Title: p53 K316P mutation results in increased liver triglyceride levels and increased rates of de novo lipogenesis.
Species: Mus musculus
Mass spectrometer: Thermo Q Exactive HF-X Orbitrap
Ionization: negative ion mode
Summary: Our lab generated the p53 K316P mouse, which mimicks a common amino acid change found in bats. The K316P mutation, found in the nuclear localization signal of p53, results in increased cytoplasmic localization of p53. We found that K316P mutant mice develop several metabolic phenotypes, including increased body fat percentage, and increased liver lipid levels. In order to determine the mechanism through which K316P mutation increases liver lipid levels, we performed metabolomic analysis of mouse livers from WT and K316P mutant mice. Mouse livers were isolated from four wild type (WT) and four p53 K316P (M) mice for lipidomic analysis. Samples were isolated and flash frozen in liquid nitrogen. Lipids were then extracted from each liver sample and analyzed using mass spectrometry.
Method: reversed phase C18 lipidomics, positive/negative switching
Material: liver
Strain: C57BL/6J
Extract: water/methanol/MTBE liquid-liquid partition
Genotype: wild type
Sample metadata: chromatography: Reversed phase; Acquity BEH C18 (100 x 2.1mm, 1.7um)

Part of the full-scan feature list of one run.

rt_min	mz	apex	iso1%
13.72	1486.989	5.9e5	-
13.72	736.488	3.3e5	-
13.72	763.513	2.7e5	-
13.72	1443.933	2.1e5	-
13.72	859.694	2.1e5	-
13.72	744.553	1.4e5	-
13.75	731.998	5.3e5	-
13.75	1167.728	3.1e5	91
13.75	1163.348	2.3e5	194
13.75	828.576	1.8e5	-
13.77	750.504	4.3e5	92
13.77	770.572	2.1e5	-
13.77	897.604	1.9e5	147
13.77	408.992	1.4e5	-
13.77	405.017	1.2e5	-
13.79	723.480	1.2e6	95
13.79	973.754	3.4e5	83
13.79	1103.852	3.1e5	-
13.79	279.233	2.5e5	-
13.79	495.027	1.6e5	-
13.79	447.008	1.3e5	-
13.79	316.984	1.2e5	-
13.81	231.932	8.0e5	-
13.81	947.736	5.7e5	69
13.81	1151.854	2.9e5	49
13.81	307.000	1.6e5	-
13.84	1176.864	1.0e6	133
13.84	1189.871	8.5e5	135
13.84	1169.743	8.2e5	62
13.84	1164.359	6.6e5	83
13.84	699.479	5.0e5	79
13.84	1195.757	2.6e5	-
13.84	764.523	2.5e5	-
13.84	281.249	2.4e5	-
13.84	1642.743	2.2e5	-
13.84	647.054	1.6e5	-
13.84	423.008	1.5e5	-
13.84	1948.195	1.5e5	-
13.84	437.004	1.5e5	-
13.84	283.001	1.4e5	-
